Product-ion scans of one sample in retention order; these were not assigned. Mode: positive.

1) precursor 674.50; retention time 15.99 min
184.075 <35%>;
341.025 <40%>;
355.071 <47%>;
409.158 <61%>;
429.093 <100%>;
431.089 <35%>;
624.426 <35%>;
652.344 <57%>;
653.282 <38%>;
654.402 <51%>;
656.290 <46%>;
657.239 <38%>;
657.327 <80%>;
658.342 <59%>;
659.147 <36%>;
660.456 <60%>;
662.254 <36%>;
662.442 <36%>;
663.447 <40%>;
664.399 <36%>;
665.375 <76%>;
667.312 <36%>

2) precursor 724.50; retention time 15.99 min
184.071 <42%>;
409.166 <8%>;
425.135 <8%>;
570.515 <5%>;
682.459 <7%>;
701.534 <8%>;
703.575 <100%>;
704.473 <16%>;
704.580 <58%>;
705.126 <7%>;
705.585 <17%>;
706.126 <8%>;
706.583 <7%>;
710.827 <8%>;
713.246 <5%>;
716.066 <9%>;
717.023 <5%>;
717.360 <6%>;
718.360 <6%>;
719.296 <5%>;
719.386 <7%>;
720.442 <8%>

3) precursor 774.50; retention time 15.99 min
184.076 <53%>;
754.464 <28%>;
755.014 <21%>;
756.566 <45%>;
756.867 <28%>;
757.336 <30%>;
758.222 <100%>;
758.558 <52%>;
759.210 <32%>;
759.251 <28%>;
760.220 <66%>;
760.566 <38%>;
760.610 <29%>;
761.203 <33%>;
761.589 <52%>;
763.410 <38%>;
764.328 <21%>;
768.519 <21%>;
769.318 <27%>;
769.431 <33%>;
770.312 <25%>;
772.378 <24%>

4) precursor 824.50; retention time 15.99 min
184.074 <52%>;
355.073 <22%>;
425.132 <59%>;
453.152 <25%>;
676.393 <29%>;
800.563 <36%>;
805.414 <43%>;
806.583 <93%>;
807.561 <77%>;
808.528 <42%>;
808.634 <24%>;
809.352 <30%>;
810.518 <28%>;
810.601 <22%>;
812.559 <38%>;
813.470 <36%>;
814.544 <44%>;
815.023 <32%>;
816.440 <38%>;
817.442 <58%>;
819.448 <32%>;
822.527 <100%>

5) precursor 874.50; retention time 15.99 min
560.487 <56%>;
618.448 <59%>;
678.400 <68%>;
720.392 <77%>;
722.391 <53%>;
732.362 <50%>;
851.476 <76%>;
855.433 <61%>;
855.590 <46%>;
856.516 <46%>;
858.511 <77%>;
862.130 <46%>;
862.382 <69%>;
863.830 <100%>;
864.526 <62%>;
865.515 <89%>;
865.865 <62%>;
867.519 <62%>;
869.488 <46%>;
870.514 <47%>;
871.532 <77%>;
874.491 <54%>

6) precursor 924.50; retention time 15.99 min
471.284 <40%>;
678.396 <32%>;
690.386 <47%>;
754.326 <47%>;
772.306 <30%>;
810.292 <33%>;
828.257 <38%>;
864.241 <48%>;
895.210 <41%>;
900.593 <35%>;
903.594 <55%>;
906.268 <56%>;
906.631 <54%>;
907.268 <46%>;
907.437 <100%>;
908.190 <51%>;
908.268 <40%>;
908.424 <37%>;
914.208 <51%>;
916.435 <38%>;
919.473 <47%>;
921.308 <33%>

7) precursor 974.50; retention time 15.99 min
112.894 <82%>;
416.211 <75%>;
546.503 <60%>;
560.478 <83%>;
692.400 <84%>;
694.373 <97%>;
696.367 <68%>;
710.349 <69%>;
846.243 <70%>;
848.262 <56%>;
852.210 <65%>;
918.160 <58%>;
951.448 <88%>;
952.437 <64%>;
953.432 <59%>;
955.320 <79%>;
955.577 <89%>;
957.499 <69%>;
966.443 <69%>;
969.332 <79%>;
970.055 <75%>;
972.169 <100%>

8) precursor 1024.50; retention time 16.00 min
416.212 <100%>;
532.273 <47%>;
556.293 <39%>;
616.420 <41%>;
702.360 <66%>;
946.245 <58%>;
958.162 <44%>;
976.085 <44%>;
1000.784 <57%>;
1002.142 <60%>;
1003.619 <53%>;
1007.459 <53%>;
1008.091 <49%>;
1008.506 <45%>;
1009.183 <57%>;
1009.519 <46%>;
1010.431 <38%>;
1011.284 <38%>;
1014.695 <45%>;
1018.054 <42%>;
1020.493 <68%>;
1021.524 <69%>

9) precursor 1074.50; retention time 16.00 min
112.894 <18%>;
556.271 <25%>;
702.334 <18%>;
1051.835 <25%>;
1052.065 <20%>;
1052.513 <28%>;
1053.026 <21%>;
1053.549 <18%>;
1054.299 <16%>;
1055.654 <18%>;
1055.906 <21%>;
1056.090 <21%>;
1056.191 <28%>;
1056.529 <100%>;
1056.728 <32%>;
1056.939 <27%>;
1057.204 <22%>;
1058.037 <18%>;
1059.116 <32%>;
1062.538 <18%>;
1067.327 <29%>;
1070.522 <18%>

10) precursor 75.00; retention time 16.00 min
50.016 <1%>;
53.002 <12%>;
53.039 <7%>;
55.054 <6%>;
58.027 <2%>;
58.991 <7%>;
59.050 <100%>;
60.044 <5%>;
60.085 <9%>;
61.036 <9%>;
65.039 <2%>;
66.042 <3%>;
69.044 <17%>;
70.064 <5%>;
72.043 <4%>;
73.070 <4%>

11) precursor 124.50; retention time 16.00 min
58.064 <65%>;
59.048 <19%>;
59.071 <17%>;
61.029 <6%>;
65.038 <14%>;
70.067 <7%>;
72.081 <10%>;
73.064 <8%>;
77.037 <11%>;
79.050 <5%>;
81.066 <8%>;
84.957 <7%>;
89.055 <7%>;
91.055 <11%>;
109.009 <5%>;
111.042 <6%>;
114.091 <12%>;
118.085 <100%>;
119.091 <6%>;
120.078 <6%>;
121.025 <15%>;
122.091 <6%>

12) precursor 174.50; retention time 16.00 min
57.070 <20%>;
65.038 <21%>;
77.039 <25%>;
81.069 <17%>;
84.957 <21%>;
91.054 <18%>;
105.067 <21%>;
106.068 <18%>;
107.048 <33%>;
121.027 <19%>;
128.056 <16%>;
130.059 <23%>;
131.078 <19%>;
135.042 <62%>;
135.106 <19%>;
149.021 <91%>;
152.139 <16%>;
158.096 <19%>;
158.152 <100%>;
162.115 <28%>;
163.037 <18%>;
171.143 <22%>

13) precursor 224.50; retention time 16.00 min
69.070 <17%>;
73.066 <27%>;
91.056 <17%>;
93.070 <20%>;
121.065 <18%>;
141.001 <25%>;
149.025 <100%>;
158.029 <23%>;
159.066 <46%>;
160.087 <22%>;
165.056 <49%>;
177.057 <29%>;
205.161 <85%>;
207.164 <18%>;
208.174 <20%>;
209.121 <17%>;
214.089 <25%>;
214.255 <31%>;
217.111 <24%>;
219.177 <23%>;
220.184 <38%>;
222.112 <32%>

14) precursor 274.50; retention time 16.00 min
57.071 <2%>;
88.077 <2%>;
106.087 <5%>;
112.898 <2%>;
121.030 <3%>;
133.098 <3%>;
149.024 <100%>;
150.028 <10%>;
163.078 <2%>;
201.048 <3%>;
205.086 <8%>;
206.090 <2%>;
227.201 <4%>;
255.212 <4%>;
256.302 <18%>;
257.307 <2%>;
258.114 <3%>;
261.109 <2%>;
267.142 <2%>;
270.247 <2%>;
270.281 <2%>;
271.197 <2%>

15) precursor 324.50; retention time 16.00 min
112.896 <8%>;
255.212 <10%>;
277.221 <8%>;
279.232 <26%>;
280.237 <7%>;
284.296 <8%>;
297.241 <12%>;
301.144 <7%>;
301.216 <17%>;
302.223 <7%>;
302.308 <100%>;
303.311 <19%>;
307.250 <14%>;
310.239 <17%>;
312.324 <19%>;
313.224 <8%>;
314.340 <22%>;
315.189 <9%>;
317.117 <7%>;
317.247 <9%>;
318.249 <8%>;
320.293 <9%>

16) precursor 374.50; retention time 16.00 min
105.068 <14%>;
112.893 <16%>;
119.047 <19%>;
129.054 <15%>;
149.022 <41%>;
199.145 <14%>;
241.157 <11%>;
267.120 <12%>;
276.224 <12%>;
284.292 <14%>;
351.205 <18%>;
353.204 <60%>;
355.073 <11%>;
355.263 <100%>;
356.268 <30%>;
358.278 <12%>;
359.212 <13%>;
362.322 <19%>;
365.275 <28%>;
367.245 <13%>;
370.297 <41%>;
371.297 <16%>

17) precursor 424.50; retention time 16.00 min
112.896 <14%>;
119.084 <33%>;
267.121 <33%>;
281.134 <15%>;
355.259 <55%>;
373.272 <34%>;
379.296 <17%>;
387.183 <25%>;
388.182 <14%>;
397.307 <100%>;
398.310 <27%>;
403.230 <14%>;
409.161 <61%>;
409.278 <17%>;
411.178 <15%>;
413.260 <29%>;
415.205 <72%>;
415.321 <42%>;
416.213 <14%>;
416.320 <14%>;
418.315 <17%>;
421.227 <15%>

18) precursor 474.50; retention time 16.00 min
184.073 <100%>;
221.080 <10%>;
341.015 <29%>;
342.019 <9%>;
369.118 <10%>;
426.317 <8%>;
429.085 <20%>;
430.090 <9%>;
444.335 <8%>;
445.118 <27%>;
446.114 <12%>;
447.120 <11%>;
453.168 <59%>;
454.169 <11%>;
455.165 <11%>;
460.271 <8%>;
462.342 <9%>;
467.196 <8%>;
468.304 <16%>;
469.300 <9%>;
471.283 <17%>;
472.272 <16%>

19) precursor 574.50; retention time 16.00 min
184.070 <9%>;
310.235 <10%>;
497.212 <20%>;
498.204 <11%>;
521.203 <12%>;
551.248 <13%>;
552.396 <17%>;
553.280 <10%>;
554.217 <10%>;
554.318 <9%>;
556.279 <100%>;
557.276 <30%>;
558.276 <17%>;
559.305 <9%>;
560.375 <11%>;
560.447 <8%>;
562.334 <15%>;
564.311 <12%>;
565.320 <10%>;
569.286 <16%>;
571.374 <12%>;
572.395 <9%>

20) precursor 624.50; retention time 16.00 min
221.085 <20%>;
281.053 <15%>;
295.104 <8%>;
353.217 <7%>;
355.068 <78%>;
356.071 <28%>;
357.071 <26%>;
369.135 <8%>;
371.105 <7%>;
557.301 <7%>;
577.131 <7%>;
605.388 <7%>;
606.372 <9%>;
607.460 <7%>;
609.327 <11%>;
610.181 <100%>;
611.179 <67%>;
611.311 <10%>;
612.186 <47%>;
613.185 <21%>;
613.321 <7%>;
616.437 <7%>

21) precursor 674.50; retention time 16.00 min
221.086 <25%>;
281.051 <24%>;
341.020 <49%>;
355.075 <40%>;
356.070 <35%>;
409.163 <39%>;
429.090 <100%>;
430.093 <51%>;
431.090 <27%>;
651.353 <48%>;
653.385 <63%>;
655.354 <39%>;
656.297 <43%>;
657.344 <62%>;
660.457 <76%>;
661.373 <29%>;
661.470 <28%>;
662.291 <31%>;
664.324 <47%>;
668.378 <56%>;
670.397 <25%>;
672.359 <41%>

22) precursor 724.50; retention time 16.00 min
184.073 <62%>;
336.682 <9%>;
353.210 <9%>;
425.134 <15%>;
472.568 <7%>;
532.281 <7%>;
682.441 <13%>;
701.359 <7%>;
702.390 <8%>;
703.360 <9%>;
703.572 <100%>;
704.435 <10%>;
704.571 <53%>;
705.571 <11%>;
706.431 <9%>;
706.579 <7%>;
707.440 <10%>;
711.367 <8%>;
712.307 <8%>;
713.317 <10%>;
717.356 <7%>;
719.339 <8%>

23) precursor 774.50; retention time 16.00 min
184.075 <67%>;
334.685 <24%>;
409.161 <24%>;
425.135 <28%>;
582.791 <25%>;
756.558 <62%>;
756.802 <33%>;
757.566 <25%>;
758.221 <92%>;
759.221 <82%>;
760.213 <62%>;
760.577 <100%>;
761.585 <52%>;
764.353 <44%>;
764.590 <28%>;
766.440 <29%>;
768.469 <32%>;
768.576 <25%>;
769.103 <28%>;
769.296 <29%>;
769.439 <54%>;
770.461 <24%>

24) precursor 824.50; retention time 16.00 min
112.895 <23%>;
184.069 <28%>;
425.138 <100%>;
426.140 <28%>;
556.280 <23%>;
802.353 <24%>;
806.567 <59%>;
807.585 <28%>;
809.393 <28%>;
809.577 <24%>;
810.501 <26%>;
810.620 <61%>;
811.595 <33%>;
812.344 <31%>;
812.513 <35%>;
813.326 <31%>;
815.490 <88%>;
818.336 <26%>;
818.518 <28%>;
819.522 <31%>;
820.541 <30%>;
822.535 <47%>

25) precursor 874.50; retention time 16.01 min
112.896 <84%>;
416.213 <56%>;
425.139 <84%>;
429.245 <100%>;
556.271 <55%>;
602.461 <50%>;
618.450 <91%>;
674.404 <57%>;
678.419 <87%>;
687.416 <46%>;
734.363 <47%>;
815.402 <66%>;
824.334 <75%>;
850.586 <76%>;
851.448 <60%>;
851.563 <47%>;
854.276 <64%>;
858.581 <68%>;
859.448 <59%>;
860.235 <77%>;
862.440 <60%>;
863.624 <68%>

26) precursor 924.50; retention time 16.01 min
532.280 <46%>;
622.449 <47%>;
662.430 <56%>;
676.385 <59%>;
696.364 <66%>;
710.356 <44%>;
748.316 <51%>;
752.320 <100%>;
764.299 <51%>;
768.281 <52%>;
814.303 <47%>;
838.247 <48%>;
840.257 <57%>;
842.237 <66%>;
882.221 <65%>;
903.573 <81%>;
907.257 <44%>;
908.245 <84%>;
909.393 <50%>;
912.417 <44%>;
915.352 <56%>;
922.017 <82%>

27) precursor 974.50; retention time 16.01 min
556.287 <59%>;
662.421 <46%>;
900.197 <62%>;
902.208 <56%>;
951.474 <44%>;
952.481 <61%>;
955.293 <75%>;
956.126 <67%>;
957.449 <61%>;
959.030 <50%>;
960.162 <100%>;
962.127 <61%>;
963.486 <55%>;
964.420 <44%>;
966.497 <61%>;
968.530 <50%>;
969.051 <67%>;
969.306 <44%>;
969.531 <67%>;
969.767 <56%>;
970.187 <50%>;
972.084 <45%>

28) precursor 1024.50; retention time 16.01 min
112.897 <54%>;
416.210 <59%>;
942.187 <57%>;
948.177 <66%>;
976.196 <58%>;
977.975 <46%>;
1002.450 <41%>;
1005.616 <41%>;
1006.182 <100%>;
1007.515 <47%>;
1008.064 <77%>;
1008.607 <47%>;
1009.439 <77%>;
1011.464 <56%>;
1012.952 <54%>;
1015.284 <71%>;
1016.986 <45%>;
1018.085 <53%>;
1018.883 <41%>;
1019.888 <83%>;
1021.612 <53%>;
1022.429 <65%>

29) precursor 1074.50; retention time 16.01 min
112.895 <32%>;
114.891 <35%>;
416.210 <54%>;
532.286 <51%>;
942.155 <47%>;
978.121 <52%>;
1044.278 <71%>;
1047.864 <57%>;
1052.093 <79%>;
1052.322 <57%>;
1053.668 <43%>;
1055.232 <71%>;
1055.604 <43%>;
1056.834 <29%>;
1059.793 <43%>;
1060.040 <93%>;
1063.397 <100%>;
1067.627 <36%>;
1068.359 <47%>;
1068.602 <29%>;
1068.771 <50%>;
1069.907 <29%>

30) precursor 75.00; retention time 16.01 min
51.024 <3%>;
53.004 <7%>;
53.038 <6%>;
55.054 <3%>;
56.050 <1%>;
57.051 <4%>;
57.057 <2%>;
58.032 <6%>;
59.050 <100%>;
60.050 <6%>;
60.081 <8%>;
61.040 <15%>;
65.038 <1%>;
69.044 <32%>;
70.067 <8%>;
72.082 <10%>;
73.063 <2%>

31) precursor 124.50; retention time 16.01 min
58.064 <94%>;
59.048 <36%>;
59.071 <19%>;
65.037 <17%>;
70.065 <10%>;
72.080 <50%>;
73.063 <20%>;
77.037 <7%>;
79.052 <8%>;
81.047 <8%>;
91.051 <9%>;
93.032 <8%>;
97.056 <7%>;
107.071 <6%>;
109.008 <9%>;
114.090 <14%>;
117.071 <9%>;
117.140 <6%>;
118.085 <100%>;
119.083 <14%>;
120.081 <7%>;
121.029 <15%>

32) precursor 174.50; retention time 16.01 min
73.063 <20%>;
77.040 <16%>;
95.088 <17%>;
105.073 <27%>;
107.050 <28%>;
115.054 <17%>;
117.065 <24%>;
133.064 <26%>;
135.045 <42%>;
136.057 <19%>;
149.024 <68%>;
150.026 <18%>;
152.141 <24%>;
155.098 <19%>;
156.041 <17%>;
157.098 <24%>;
158.154 <100%>;
159.158 <24%>;
162.114 <15%>;
163.039 <29%>;
170.095 <18%>;
171.151 <19%>

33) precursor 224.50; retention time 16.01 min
69.071 <14%>;
91.055 <18%>;
93.071 <15%>;
119.088 <11%>;
128.062 <11%>;
129.073 <13%>;
133.101 <12%>;
141.003 <14%>;
142.063 <11%>;
145.102 <14%>;
149.025 <100%>;
159.068 <28%>;
165.057 <20%>;
173.085 <13%>;
177.054 <18%>;
205.160 <81%>;
207.166 <22%>;
214.257 <24%>;
217.112 <23%>;
219.177 <31%>;
220.185 <40%>;
222.118 <15%>

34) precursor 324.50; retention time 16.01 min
112.894 <13%>;
133.100 <9%>;
147.114 <11%>;
255.207 <22%>;
279.231 <32%>;
284.293 <11%>;
297.244 <12%>;
301.217 <39%>;
302.215 <11%>;
302.305 <100%>;
303.198 <11%>;
303.307 <26%>;
307.247 <17%>;
310.230 <26%>;
311.236 <9%>;
312.326 <30%>;
313.220 <9%>;
313.324 <12%>;
314.340 <38%>;
317.118 <16%>;
317.244 <31%>;
320.291 <19%>

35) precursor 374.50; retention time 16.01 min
105.067 <11%>;
112.894 <12%>;
119.049 <24%>;
134.096 <10%>;
135.106 <13%>;
149.022 <35%>;
159.115 <10%>;
203.061 <10%>;
262.212 <12%>;
267.123 <22%>;
276.228 <10%>;
284.293 <17%>;
353.206 <48%>;
355.072 <10%>;
355.262 <100%>;
356.072 <11%>;
356.265 <49%>;
362.324 <25%>;
365.276 <29%>;
369.197 <10%>;
370.295 <33%>;
371.307 <18%>

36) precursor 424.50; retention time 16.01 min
112.894 <16%>;
119.049 <31%>;
119.085 <35%>;
135.080 <14%>;
147.066 <11%>;
267.124 <28%>;
355.266 <56%>;
356.268 <15%>;
373.276 <19%>;
374.292 <11%>;
379.304 <20%>;
387.182 <18%>;
397.314 <100%>;
398.312 <32%>;
409.163 <78%>;
413.273 <27%>;
415.212 <35%>;
415.317 <39%>;
418.302 <12%>;
419.211 <12%>;
420.252 <11%>;
421.242 <11%>

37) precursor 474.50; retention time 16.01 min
112.897 <11%>;
184.074 <100%>;
207.035 <8%>;
281.051 <9%>;
336.694 <8%>;
341.021 <27%>;
342.020 <10%>;
397.320 <10%>;
429.092 <14%>;
431.097 <11%>;
445.120 <29%>;
446.125 <15%>;
453.169 <59%>;
454.175 <15%>;
454.317 <9%>;
455.172 <13%>;
464.309 <9%>;
465.318 <9%>;
468.326 <14%>;
471.146 <10%>;
471.294 <14%>;
472.290 <12%>

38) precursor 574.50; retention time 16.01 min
104.106 <19%>;
112.894 <18%>;
221.087 <10%>;
262.748 <10%>;
296.094 <12%>;
310.238 <17%>;
311.242 <14%>;
497.203 <24%>;
542.201 <11%>;
552.400 <12%>;
556.274 <100%>;
556.402 <12%>;
557.283 <41%>;
558.291 <26%>;
562.329 <15%>;
564.319 <21%>;
565.321 <16%>;
567.169 <11%>;
569.333 <12%>;
570.273 <11%>;
571.276 <12%>;
572.406 <14%>

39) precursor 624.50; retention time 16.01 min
221.084 <21%>;
266.998 <11%>;
281.052 <18%>;
355.068 <82%>;
356.070 <36%>;
357.065 <20%>;
415.035 <9%>;
603.327 <9%>;
604.318 <11%>;
604.371 <9%>;
610.177 <100%>;
611.184 <79%>;
612.181 <62%>;
613.182 <23%>;
613.294 <13%>;
614.175 <8%>;
615.190 <8%>;
616.187 <14%>;
616.301 <8%>;
616.436 <11%>;
620.394 <10%>;
621.402 <13%>

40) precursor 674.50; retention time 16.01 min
341.023 <87%>;
355.065 <72%>;
409.163 <56%>;
410.166 <33%>;
429.090 <100%>;
431.084 <32%>;
599.056 <31%>;
653.320 <25%>;
654.425 <47%>;
655.286 <53%>;
657.313 <29%>;
658.421 <29%>;
659.244 <55%>;
660.444 <51%>;
661.462 <40%>;
663.419 <33%>;
664.411 <36%>;
665.375 <33%>;
667.396 <25%>;
668.380 <39%>;
670.194 <26%>;
672.440 <29%>

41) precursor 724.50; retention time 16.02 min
112.896 <9%>;
184.075 <87%>;
409.156 <12%>;
425.126 <12%>;
682.459 <13%>;
683.454 <10%>;
701.370 <19%>;
702.305 <11%>;
702.542 <11%>;
703.576 <100%>;
704.474 <16%>;
704.585 <50%>;
705.134 <12%>;
705.582 <15%>;
707.160 <8%>;
709.375 <9%>;
710.308 <9%>;
710.444 <16%>;
715.416 <17%>;
719.522 <10%>;
721.401 <10%>;
721.526 <9%>

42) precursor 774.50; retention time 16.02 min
184.073 <100%>;
262.760 <16%>;
281.051 <16%>;
355.072 <17%>;
409.166 <43%>;
676.403 <21%>;
756.389 <15%>;
756.539 <23%>;
756.591 <24%>;
757.548 <43%>;
758.229 <62%>;
759.217 <38%>;
760.230 <16%>;
760.587 <77%>;
761.214 <27%>;
763.397 <23%>;
764.590 <18%>;
768.373 <25%>;
768.571 <28%>;
769.445 <46%>;
770.446 <23%>;
771.463 <17%>

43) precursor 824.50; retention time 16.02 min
184.071 <26%>;
356.073 <15%>;
425.132 <100%>;
426.138 <28%>;
783.461 <17%>;
803.490 <16%>;
805.388 <15%>;
806.569 <53%>;
807.517 <15%>;
808.590 <19%>;
810.581 <40%>;
810.928 <16%>;
811.557 <15%>;
813.001 <17%>;
814.489 <19%>;
815.480 <24%>;
816.471 <19%>;
819.517 <15%>;
820.483 <22%>;
820.544 <26%>;
822.179 <15%>;
822.532 <39%>

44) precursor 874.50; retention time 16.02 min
429.238 <92%>;
648.517 <55%>;
674.417 <62%>;
678.383 <100%>;
696.372 <57%>;
740.386 <52%>;
812.429 <55%>;
850.982 <70%>;
851.458 <63%>;
851.573 <49%>;
853.303 <56%>;
853.848 <56%>;
854.512 <49%>;
857.305 <88%>;
857.486 <95%>;
857.843 <53%>;
859.362 <70%>;
860.260 <88%>;
860.635 <78%>;
862.376 <53%>;
865.437 <56%>;
866.675 <49%>

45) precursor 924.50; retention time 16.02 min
471.297 <71%>;
472.575 <41%>;
556.291 <52%>;
627.288 <38%>;
682.398 <42%>;
692.365 <40%>;
694.381 <36%>;
696.350 <40%>;
754.344 <66%>;
766.310 <45%>;
788.271 <43%>;
874.217 <60%>;
884.254 <76%>;
898.183 <41%>;
903.562 <80%>;
905.452 <100%>;
906.243 <56%>;
909.417 <82%>;
914.546 <41%>;
915.966 <36%>;
916.351 <46%>;
921.970 <41%>

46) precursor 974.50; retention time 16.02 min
416.213 <62%>;
618.446 <51%>;
692.371 <47%>;
702.347 <45%>;
754.314 <58%>;
758.371 <42%>;
874.225 <45%>;
900.171 <43%>;
902.216 <61%>;
920.142 <51%>;
951.435 <42%>;
953.780 <47%>;
954.403 <37%>;
956.259 <36%>;
958.200 <57%>;
960.832 <39%>;
961.458 <37%>;
962.151 <57%>;
963.329 <40%>;
964.969 <47%>;
969.183 <42%>;
972.139 <100%>

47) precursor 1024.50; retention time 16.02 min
416.209 <100%>;
574.285 <52%>;
674.397 <47%>;
694.387 <50%>;
870.283 <42%>;
958.118 <44%>;
988.080 <60%>;
1003.606 <49%>;
1004.250 <60%>;
1004.679 <42%>;
1005.052 <57%>;
1005.997 <45%>;
1006.274 <45%>;
1006.686 <45%>;
1009.184 <68%>;
1010.000 <57%>;
1010.588 <91%>;
1014.254 <45%>;
1016.609 <95%>;
1017.550 <61%>;
1019.549 <68%>;
1020.954 <38%>

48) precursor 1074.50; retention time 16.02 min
248.124 <41%>;
288.152 <68%>;
416.220 <100%>;
692.372 <48%>;
702.336 <89%>;
740.363 <88%>;
928.158 <56%>;
1034.448 <44%>;
1044.343 <89%>;
1052.344 <49%>;
1053.512 <45%>;
1053.724 <59%>;
1057.675 <50%>;
1059.108 <75%>;
1062.071 <90%>;
1062.429 <50%>;
1063.538 <55%>;
1063.819 <50%>;
1064.658 <50%>;
1066.330 <45%>;
1069.483 <40%>;
1070.379 <50%>

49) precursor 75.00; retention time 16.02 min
51.019 <5%>;
53.002 <11%>;
58.029 <2%>;
58.871 <4%>;
59.050 <100%>;
60.050 <4%>;
60.083 <6%>;
61.035 <17%>;
65.041 <4%>;
69.046 <26%>;
70.065 <7%>;
72.085 <4%>;
73.065 <4%>

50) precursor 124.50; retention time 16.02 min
55.054 <3%>;
58.066 <63%>;
59.050 <18%>;
59.073 <14%>;
60.046 <4%>;
65.039 <12%>;
67.049 <4%>;
72.082 <8%>;
73.065 <15%>;
77.040 <7%>;
79.058 <3%>;
91.055 <6%>;
106.069 <4%>;
108.078 <7%>;
109.014 <5%>;
110.067 <5%>;
114.092 <9%>;
117.077 <5%>;
118.088 <100%>;
119.088 <6%>;
121.031 <14%>;
122.098 <9%>

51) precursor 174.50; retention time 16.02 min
59.050 <13%>;
73.065 <18%>;
93.064 <18%>;
105.073 <23%>;
107.051 <21%>;
107.084 <23%>;
120.084 <14%>;
130.070 <16%>;
133.064 <28%>;
133.099 <13%>;
135.043 <37%>;
135.101 <28%>;
149.024 <51%>;
150.029 <19%>;
152.143 <15%>;
156.042 <14%>;
158.097 <13%>;
158.154 <100%>;
159.155 <20%>;
161.081 <19%>;
163.040 <20%>;
170.099 <26%>

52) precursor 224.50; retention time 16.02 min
57.070 <18%>;
69.070 <18%>;
77.039 <19%>;
91.054 <44%>;
93.071 <30%>;
95.086 <18%>;
121.066 <22%>;
141.002 <17%>;
149.024 <100%>;
159.066 <30%>;
163.080 <21%>;
165.054 <50%>;
173.087 <18%>;
177.055 <35%>;
205.156 <54%>;
207.158 <22%>;
214.254 <33%>;
217.111 <37%>;
217.154 <23%>;
219.176 <28%>;
220.187 <29%>;
222.114 <24%>

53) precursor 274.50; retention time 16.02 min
57.069 <3%>;
106.085 <5%>;
112.895 <3%>;
119.047 <3%>;
121.027 <4%>;
133.097 <4%>;
147.116 <2%>;
149.022 <100%>;
150.025 <12%>;
159.113 <2%>;
161.095 <2%>;
193.122 <3%>;
201.047 <2%>;
205.086 <8%>;
227.197 <4%>;
255.172 <3%>;
255.209 <6%>;
256.300 <21%>;
257.303 <5%>;
265.175 <2%>;
266.156 <3%>;
270.279 <5%>

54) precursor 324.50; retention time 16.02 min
112.893 <12%>;
133.100 <8%>;
147.118 <9%>;
185.129 <10%>;
199.159 <10%>;
255.209 <24%>;
279.235 <23%>;
295.228 <9%>;
301.215 <37%>;
302.223 <10%>;
302.307 <100%>;
303.204 <14%>;
303.308 <28%>;
307.248 <11%>;
310.234 <18%>;
312.326 <30%>;
313.330 <13%>;
314.342 <35%>;
317.113 <9%>;
317.248 <39%>;
318.262 <14%>;
320.296 <30%>

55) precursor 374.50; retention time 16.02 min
112.895 <11%>;
119.050 <29%>;
129.055 <14%>;
133.098 <11%>;
135.108 <10%>;
149.024 <30%>;
159.115 <11%>;
161.135 <13%>;
262.217 <19%>;
267.124 <20%>;
337.255 <11%>;
351.200 <17%>;
353.208 <32%>;
355.096 <18%>;
355.264 <100%>;
356.266 <40%>;
357.266 <11%>;
358.275 <16%>;
362.324 <24%>;
365.279 <16%>;
367.242 <12%>;
370.297 <25%>

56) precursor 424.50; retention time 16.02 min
112.898 <15%>;
119.050 <28%>;
119.087 <27%>;
267.126 <52%>;
355.266 <56%>;
356.268 <17%>;
373.273 <18%>;
379.298 <18%>;
387.178 <19%>;
397.309 <92%>;
398.318 <28%>;
401.236 <13%>;
405.270 <16%>;
409.167 <100%>;
410.174 <23%>;
413.266 <33%>;
415.214 <49%>;
415.326 <34%>;
416.222 <14%>;
416.334 <18%>;
420.261 <14%>;
421.238 <16%>

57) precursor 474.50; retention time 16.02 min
104.107 <11%>;
112.895 <10%>;
147.066 <10%>;
184.074 <100%>;
221.085 <10%>;
295.100 <8%>;
341.014 <27%>;
342.019 <11%>;
343.019 <10%>;
369.127 <9%>;
429.088 <20%>;
445.120 <30%>;
446.119 <14%>;
451.235 <9%>;
453.162 <48%>;
454.163 <17%>;
455.170 <10%>;
462.342 <12%>;
468.307 <9%>;
471.143 <8%>;
471.289 <21%>;
472.282 <13%>

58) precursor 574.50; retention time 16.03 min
104.109 <12%>;
112.895 <11%>;
221.089 <10%>;
310.236 <11%>;
497.208 <15%>;
499.209 <9%>;
521.206 <13%>;
552.265 <9%>;
555.221 <9%>;
556.281 <100%>;
557.287 <40%>;
558.088 <9%>;
558.278 <33%>;
560.285 <9%>;
562.326 <11%>;
563.385 <9%>;
564.299 <14%>;
564.335 <13%>;
565.322 <21%>;
567.300 <9%>;
568.276 <9%>;
570.262 <9%>

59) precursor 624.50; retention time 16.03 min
112.896 <8%>;
221.085 <13%>;
281.054 <11%>;
355.070 <59%>;
356.070 <24%>;
357.072 <12%>;
603.276 <10%>;
606.453 <9%>;
607.344 <13%>;
610.183 <100%>;
610.488 <8%>;
611.179 <60%>;
611.282 <11%>;
612.176 <33%>;
612.265 <8%>;
613.183 <15%>;
613.297 <12%>;
614.180 <13%>;
616.430 <9%>;
617.399 <9%>;
620.376 <9%>;
621.418 <8%>

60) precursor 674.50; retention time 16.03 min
184.070 <57%>;
221.082 <30%>;
310.223 <24%>;
341.017 <54%>;
342.027 <25%>;
355.071 <41%>;
356.077 <36%>;
409.160 <52%>;
429.091 <100%>;
430.097 <48%>;
431.079 <25%>;
652.408 <35%>;
657.373 <40%>;
658.430 <40%>;
660.442 <50%>;
661.443 <47%>;
662.405 <41%>;
663.340 <27%>;
665.311 <30%>;
668.316 <30%>;
669.249 <61%>;
672.367 <34%>

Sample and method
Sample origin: Homo sapiens
MS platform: TripleTOF 5600+
Material: serum
Method: SWATH positive mode
Clinical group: NASH without carcinoma
Data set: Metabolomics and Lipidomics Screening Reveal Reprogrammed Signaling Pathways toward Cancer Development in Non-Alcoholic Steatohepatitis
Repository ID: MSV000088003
